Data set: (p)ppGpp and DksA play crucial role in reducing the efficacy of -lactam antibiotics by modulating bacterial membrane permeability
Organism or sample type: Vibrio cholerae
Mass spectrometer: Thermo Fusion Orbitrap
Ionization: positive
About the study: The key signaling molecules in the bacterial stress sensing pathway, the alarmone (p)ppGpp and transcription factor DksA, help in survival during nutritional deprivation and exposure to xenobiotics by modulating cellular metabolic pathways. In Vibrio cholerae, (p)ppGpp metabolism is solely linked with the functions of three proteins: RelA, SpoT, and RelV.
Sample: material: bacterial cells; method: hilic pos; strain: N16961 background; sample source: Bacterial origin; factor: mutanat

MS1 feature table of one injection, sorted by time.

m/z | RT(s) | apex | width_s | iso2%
523.6642 | 192 | 1.3e4 | 9 | -
410.6233 | 192 | 1.3e4 | 9 | -
355.8303 | 192 | 1.2e4 | 9 | -
394.6496 | 192 | 1.1e4 | 7 | -
507.6898 | 192 | 1.1e4 | 9 | -
495.6011 | 192 | 1.1e4 | 9 | -
269.0994 | 192 | 1.0e4 | 7 | -
412.6207 | 192 | 9.7e3 | 7 | -
322.7139 | 192 | 9.7e3 | 10 | -
431.7599 | 192 | 9.6e3 | 9 | -
413.2172 | 192 | 9.5e3 | 28 | -
526.2553 | 192 | 9.3e3 | 14 | -
396.6467 | 192 | 8.0e3 | 9 | -
456.7818 | 192 | 8.0e3 | 7 | -
199.2057 | 192 | 6.4e3 | 19 | -
427.3783 | 192 | 5.8e3 | 14 | -
359.9835 | 192 | 5.2e3 | 10 | -
338.6880 | 193 | 2.0e4 | 10 | -
111.7361 | 193 | 1.8e4 | 21 | -
470.5794 | 193 | 1.8e4 | 7 | -
468.5818 | 193 | 1.7e4 | 9 | -
242.1387 | 193 | 1.6e4 | 39 | -
246.7841 | 193 | 1.6e4 | 10 | -
361.7123 | 193 | 1.5e4 | 9 | -
505.6927 | 193 | 1.4e4 | 7 | -
186.8283 | 193 | 1.3e4 | 10 | -
112.0377 | 193 | 1.2e4 | 17 | -
170.1036 | 195 | 6.4e4 | 23 | -
246.2064 | 195 | 4.6e4 | 10 | -
116.8909 | 195 | 8.6e3 | 10 | -
282.2792 | 195 | 7.7e3 | 23 | -
172.1526 | 195 | 7.5e3 | 90 | -
365.0026 | 197 | 5.5e4 | 35 | 33
418.9325 | 197 | 4.0e4 | 19 | -
402.1133 | 197 | 3.5e4 | 11 | -
293.2435 | 197 | 2.7e4 | 19 | -
407.9954 | 197 | 2.5e4 | 35 | -
530.8390 | 197 | 2.3e4 | 7 | -
445.9514 | 197 | 2.0e4 | 16 | -
528.8415 | 197 | 1.7e4 | 9 | -
402.9585 | 197 | 1.4e4 | 9 | -
514.8650 | 197 | 1.4e4 | 11 | -
798.9195 | 197 | 1.4e4 | 19 | -
512.8679 | 197 | 1.2e4 | 11 | -
780.9482 | 197 | 9.4e3 | 14 | -
456.9065 | 197 | 8.4e3 | 12 | -
368.2414 | 197 | 8.1e3 | 16 | -
384.9718 | 197 | 7.8e3 | 17 | -
184.1445 | 197 | 5.6e3 | 12 | -
107.0703 | 197 | 5.3e3 | 14 | -
339.1413 | 199 | 4.6e4 | 21 | -
378.1157 | 199 | 3.7e4 | 11 | -
709.0128 | 199 | 2.7e4 | 25 | -
726.9845 | 199 | 1.7e4 | 30 | -
725.9903 | 199 | 1.4e4 | 21 | -
392.0215 | 199 | 9.5e3 | 32 | -
800.9167 | 199 | 8.9e3 | 18 | -
750.0088 | 199 | 6.7e3 | 26 | -
228.0980 | 199 | 6.7e3 | 21 | -
708.0191 | 199 | 6.2e3 | 26 | -
300.1376 | 199 | 5.2e3 | 16 | -
220.1181 | 200 | 3.1e4 | 9 | -
329.0259 | 200 | 3.0e4 | 35 | -
381.1283 | 200 | 2.3e4 | 9 | -
348.3109 | 200 | 2.2e4 | 9 | -
723.9931 | 200 | 1.6e4 | 28 | -
346.0032 | 200 | 1.4e4 | 30 | -
136.6205 | 200 | 8.6e3 | 9 | -
137.0645 | 202 | 8.1e4 | 12 | -
74.0602 | 202 | 8.1e4 | 11 | -
137.0657 | 202 | 7.3e4 | 7 | -
137.0633 | 202 | 7.2e4 | 7 | -
137.0258 | 202 | 5.8e4 | 7 | -
137.0239 | 202 | 5.3e4 | 12 | -
269.1374 | 202 | 4.2e4 | 5 | -
269.0334 | 202 | 3.9e4 | 7 | -
307.0922 | 202 | 3.7e4 | 11 | -
651.0367 | 202 | 3.2e4 | 26 | -
307.0999 | 202 | 2.9e4 | 12 | -
306.9769 | 202 | 2.8e4 | 9 | -
307.1132 | 202 | 2.7e4 | 14 | -
269.1438 | 202 | 2.5e4 | 14 | -
137.1326 | 202 | 1.8e4 | 24 | -
201.0385 | 202 | 1.7e4 | 26 | -
137.1399 | 202 | 1.7e4 | 26 | -
991.0705 | 204 | 2.0e4 | 25 | -
635.0630 | 204 | 1.9e4 | 25 | -
200.1645 | 204 | 1.8e4 | 18 | -
136.9515 | 204 | 1.2e4 | 23 | -
676.0761 | 204 | 1.0e4 | 28 | -
271.0882 | 204 | 1.0e4 | 28 | -
230.1580 | 204 | 9.1e3 | 55 | -
306.2428 | 204 | 8.2e3 | 115 | -
292.0672 | 204 | 7.8e3 | 26 | -
293.1747 | 204 | 6.4e3 | 14 | -
328.1445 | 206 | 9.0e4 | 26 | -
724.9869 | 206 | 5.1e4 | 30 | -
496.1790 | 206 | 1.4e4 | 12 | -
139.0462 | 206 | 1.0e4 | 25 | -
796.9222 | 206 | 1.0e4 | 32 | -
